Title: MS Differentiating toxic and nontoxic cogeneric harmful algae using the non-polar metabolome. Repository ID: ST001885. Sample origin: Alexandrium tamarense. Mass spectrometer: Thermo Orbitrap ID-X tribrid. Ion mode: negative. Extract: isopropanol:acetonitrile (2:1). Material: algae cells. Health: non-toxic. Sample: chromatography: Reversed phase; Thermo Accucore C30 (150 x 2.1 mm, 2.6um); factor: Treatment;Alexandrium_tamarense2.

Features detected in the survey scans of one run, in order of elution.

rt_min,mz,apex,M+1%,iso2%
3.46,170.833,1.5e5,-,-
3.46,888.570,1.1e5,-,-
3.47,1632.005,4.6e5,115,52
3.47,686.500,3.4e5,54,-
3.47,653.442,2.1e5,-,-
3.47,1614.028,1.5e5,88,-
3.47,677.500,1.3e5,-,-
3.48,721.450,4.3e5,43,-
3.48,173.435,2.2e5,-,-
3.48,1618.055,1.9e5,95,-
3.48,785.492,1.8e5,58,-
3.48,649.577,1.6e5,38,-
3.48,1001.550,1.4e5,-,-
3.48,724.574,1.4e5,-,-
3.48,889.617,1.3e5,-,-
3.49,769.484,6.6e5,20,29
3.49,640.461,3.7e5,60,-
3.49,720.453,1.2e5,-,-
3.50,1145.683,5.0e5,60,27
3.50,673.468,3.5e5,43,-
3.50,865.409,2.4e5,42,-
3.50,1553.957,2.3e5,71,48
3.50,1600.045,2.3e5,121,-
3.50,661.578,1.4e5,-,-
3.50,682.526,1.3e5,-,-
3.50,805.503,1.2e5,-,-
3.50,225.008,1.2e5,-,-
3.50,854.600,1.2e5,-,-
3.50,1632.072,1.6e5,124,79
3.50,759.491,1.4e5,-,-
3.50,1064.536,1.3e5,-,-
3.50,771.546,1.3e5,-,-
3.51,743.511,6.9e5,-,-
3.51,730.475,3.6e5,45,-
3.51,999.498,2.5e5,77,-
3.51,1513.998,1.2e5,117,-
3.52,1366.976,6.4e5,69,40
3.52,705.471,6.2e5,40,-
3.52,877.580,2.5e5,44,-
3.52,809.509,1.7e5,53,-
3.52,774.516,1.5e5,-,-
3.52,1595.091,1.4e5,-,-
3.53,813.480,7.5e5,-,-
3.53,714.477,1.4e5,-,-
3.54,849.585,3.6e5,46,-
3.55,1625.101,3.3e5,89,51
3.55,794.542,2.6e5,35,-
3.55,734.483,1.8e5,-,-
3.55,1495.060,1.5e5,97,-
3.55,620.489,1.2e5,-,-
3.56,869.542,4.1e5,81,21
3.56,1506.109,1.5e5,79,-
3.56,639.438,1.2e5,-,-
3.58,1634.192,5.3e5,95,47
3.58,972.603,2.9e5,76,-
3.58,842.561,2.4e5,-,-
3.58,764.546,1.2e5,-,-
3.59,1764.234,2.7e5,108,78
3.59,951.235,2.6e5,80,45
3.59,1504.150,2.3e5,88,44
3.59,766.524,1.4e5,45,-
3.59,654.477,1.3e5,-,-
3.60,894.588,2.0e5,79,29
3.62,1595.155,1.7e5,74,-
3.62,1725.199,1.7e5,93,-
3.62,886.567,1.2e5,-,-
3.62,653.442,3.1e5,-,-
3.62,1159.698,1.6e5,-,-
3.62,930.632,1.3e5,65,-
3.63,804.584,5.5e5,41,-
3.63,521.495,5.4e5,32,-
3.63,659.445,5.1e5,54,28
3.63,837.498,3.0e5,54,-
3.63,669.495,2.4e5,45,-
3.63,905.544,1.6e5,80,-
3.63,691.479,1.5e5,50,-
3.63,794.498,1.5e5,-,-
3.63,829.548,1.4e5,44,-
3.63,696.453,1.3e5,-,-
3.64,697.449,4.5e5,64,12
3.64,523.511,3.3e5,32,-
3.64,864.546,2.1e5,-,-
3.64,789.530,1.2e5,-,-
3.65,538.351,2.8e5,-,-
3.65,1259.702,1.7e5,60,-
3.65,571.436,1.6e5,49,-
3.65,551.470,1.6e5,-,-
3.65,759.483,1.5e5,50,-
3.66,867.530,6.0e5,60,-
3.66,933.567,3.9e5,55,-
3.66,999.498,3.0e5,76,-
3.66,591.535,2.5e5,-,-
3.66,696.542,2.5e5,48,-
3.66,623.562,1.9e5,42,-
3.66,425.400,1.9e5,-,-
3.66,725.500,1.5e5,-,-
3.66,635.435,1.4e5,-,-
3.66,660.461,1.4e5,-,-
3.67,722.469,6.7e5,-,-
3.67,537.490,6.0e5,48,-
